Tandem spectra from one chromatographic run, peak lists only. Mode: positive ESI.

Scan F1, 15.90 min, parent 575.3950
strong (>30%): 287.157 393.186

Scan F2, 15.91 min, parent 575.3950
strong (>30%): 89.064 193.095 348.146 388.946 399.065 529.339

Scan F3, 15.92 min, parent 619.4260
strong (>30%): 124.085 175.036 177.001 283.260 421.094 426.147
medium (5-30%): 203.071 408.938 534.233 581.341

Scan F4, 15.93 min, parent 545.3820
strong (>30%): 275.096 286.220 501.339
medium (5-30%): 246.012 334.048 488.252

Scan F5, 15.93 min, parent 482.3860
strong (>30%): 441.302
medium (5-30%): 315.171 341.125 357.147 417.209 442.301 443.309
weak (<5%): 89.057 90.063 90.981 133.086 142.970 172.005 237.145 272.976 297.074 330.144 365.973

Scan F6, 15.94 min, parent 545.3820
strong (>30%): 177.015 188.972 195.106 299.091 454.265 464.972 501.307 517.264

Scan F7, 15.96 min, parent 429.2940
strong (>30%): 131.042 213.016 228.141 247.088 281.158 379.069 385.259 394.400 411.295

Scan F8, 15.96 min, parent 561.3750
strong (>30%): 561.378
medium (5-30%): 90.981 112.896 315.145 365.102 390.208 392.093 411.465 439.811 494.472 513.322

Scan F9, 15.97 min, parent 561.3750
strong (>30%): 141.000 228.074 246.091 297.147 516.281

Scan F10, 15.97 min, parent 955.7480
strong (>30%): 192.933 269.298 411.152 461.760 547.320 874.969 894.923 895.818 929.843

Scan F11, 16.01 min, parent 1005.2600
strong (>30%): 1005.253
medium (5-30%): 285.150 315.078 708.335 888.650
weak (<5%): 301.201 337.305 805.867 868.970 905.400 965.021

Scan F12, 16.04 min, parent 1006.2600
strong (>30%): 1006.269
medium (5-30%): 622.253
weak (<5%): 356.062 721.164 961.045

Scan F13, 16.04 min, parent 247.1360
strong (>30%): 124.088
medium (5-30%): 125.093 148.088
weak (<5%): 83.059 83.068 207.031

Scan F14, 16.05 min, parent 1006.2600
strong (>30%): 1006.245
weak (<5%): 233.923 328.198 623.105 714.719 847.854

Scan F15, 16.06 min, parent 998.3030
strong (>30%): 355.076 371.105 445.123
medium (5-30%): 221.084 282.063 341.011 355.064 357.079 372.101 429.100 430.097 446.128 447.133 503.119 503.130 913.635 964.276
weak (<5%): 222.080 222.088 295.111 297.057 297.075 330.806 356.069 371.069 373.097 430.107 447.118 520.139 530.975 531.703 652.163 914.094 924.385 963.218 963.256

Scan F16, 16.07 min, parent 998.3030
strong (>30%): 355.075 371.105 429.089 445.119
medium (5-30%): 221.088 281.064 341.012 355.064 356.065 372.108 430.089 446.121 503.124 963.249
weak (<5%): 281.043 297.072 372.089 430.076 431.108 526.960 720.676 914.204 958.960 988.091

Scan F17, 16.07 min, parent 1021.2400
strong (>30%): 257.144 301.077 413.186 459.929 652.550 719.708 824.470

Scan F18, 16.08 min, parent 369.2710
strong (>30%): 160.014 166.052 177.119 193.084 193.135 199.994 207.100 217.045 263.165 281.165 324.326 327.973
medium (5-30%): 267.082

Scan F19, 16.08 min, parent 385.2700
strong (>30%): 205.084 222.173 295.067
medium (5-30%): 107.965 203.061 223.086 232.070 251.084 256.255 259.124 269.199 297.111 360.022 370.171

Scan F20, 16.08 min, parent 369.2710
strong (>30%): 109.026 139.043 193.115 207.094 217.046 221.120 222.116 222.148 273.025 328.926 335.213 369.268

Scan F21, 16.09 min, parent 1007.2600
strong (>30%): 1007.249
weak (<5%): 518.108 631.525 927.729 962.076 988.950 1005.316

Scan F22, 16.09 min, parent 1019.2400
strong (>30%): 1019.230
medium (5-30%): 284.195 470.007 960.023
weak (<5%): 221.082 787.172 936.993 960.489

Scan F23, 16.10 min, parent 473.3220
strong (>30%): 195.003 218.088 271.004 299.125 321.043 427.055 446.238

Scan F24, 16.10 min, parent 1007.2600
strong (>30%): 1007.245
weak (<5%): 197.210 310.296 706.635 726.659 753.862 790.086 816.040 825.383 933.981 988.965

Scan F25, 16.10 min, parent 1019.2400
strong (>30%): 302.926 338.373 379.109 417.336 621.824 646.460 860.070 875.692 992.504

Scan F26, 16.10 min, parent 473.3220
strong (>30%): 305.159 305.181 362.202 432.981 473.319
medium (5-30%): 107.076 209.038 376.216 397.107 456.196 464.291

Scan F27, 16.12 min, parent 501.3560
strong (>30%): 143.094 242.923 260.929 277.175 281.052 295.172 319.131 329.029 349.167 373.144 391.160 415.041 447.326 484.300

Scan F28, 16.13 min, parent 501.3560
strong (>30%): 145.998 147.068 174.098 217.039 295.171 295.179 304.234 357.147 359.154 389.228 428.709 461.243 461.346 466.289 491.975

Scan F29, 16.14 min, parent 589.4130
strong (>30%): 191.016 197.081 206.075 256.262 291.091 301.059 372.962 411.202 419.013 459.392 561.324

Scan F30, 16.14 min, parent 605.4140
strong (>30%): 251.069 259.130 438.231 559.104

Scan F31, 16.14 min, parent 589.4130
strong (>30%): 150.066 310.861 345.941 352.989 369.094 416.156 436.972 474.023 481.010 532.369

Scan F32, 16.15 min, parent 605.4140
strong (>30%): 131.049 177.112 205.071 226.944 385.204 411.348 431.174 437.235 493.233 533.298 545.255 545.391 593.800

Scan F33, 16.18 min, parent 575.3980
strong (>30%): 195.133
medium (5-30%): 243.950 267.093 273.011 386.338 405.940 534.940 543.216

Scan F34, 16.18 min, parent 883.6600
strong (>30%): 883.651
medium (5-30%): 371.104

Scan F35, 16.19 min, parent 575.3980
strong (>30%): 575.401
medium (5-30%): 160.991 195.119 199.074 202.088 235.910 277.127 315.188 339.120 341.112 405.231 426.944 530.262 530.306

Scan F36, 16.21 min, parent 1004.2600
strong (>30%): 1004.251
weak (<5%): 298.010 874.329 900.934 922.917 961.774

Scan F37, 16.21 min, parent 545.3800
strong (>30%): 109.103 287.124 545.379
medium (5-30%): 210.956 247.131 317.097 477.146

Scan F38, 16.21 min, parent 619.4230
strong (>30%): 203.064 224.132 244.999 249.115 431.753 459.236 460.257

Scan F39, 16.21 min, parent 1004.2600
strong (>30%): 1004.269
medium (5-30%): 404.297 496.977 582.427 599.123 686.240 693.168 750.109 756.597 767.212 773.708 962.974 963.141
weak (<5%): 299.076 371.095 920.195 964.158

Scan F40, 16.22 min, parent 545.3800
strong (>30%): 152.974 175.955 205.086 232.987 341.125 454.276 471.317 507.215 527.417

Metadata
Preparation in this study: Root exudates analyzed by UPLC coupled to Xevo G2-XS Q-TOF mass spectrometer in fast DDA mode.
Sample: run type: pooled QC
Title: CoverCrop RootExudates LCMS/MS DDA
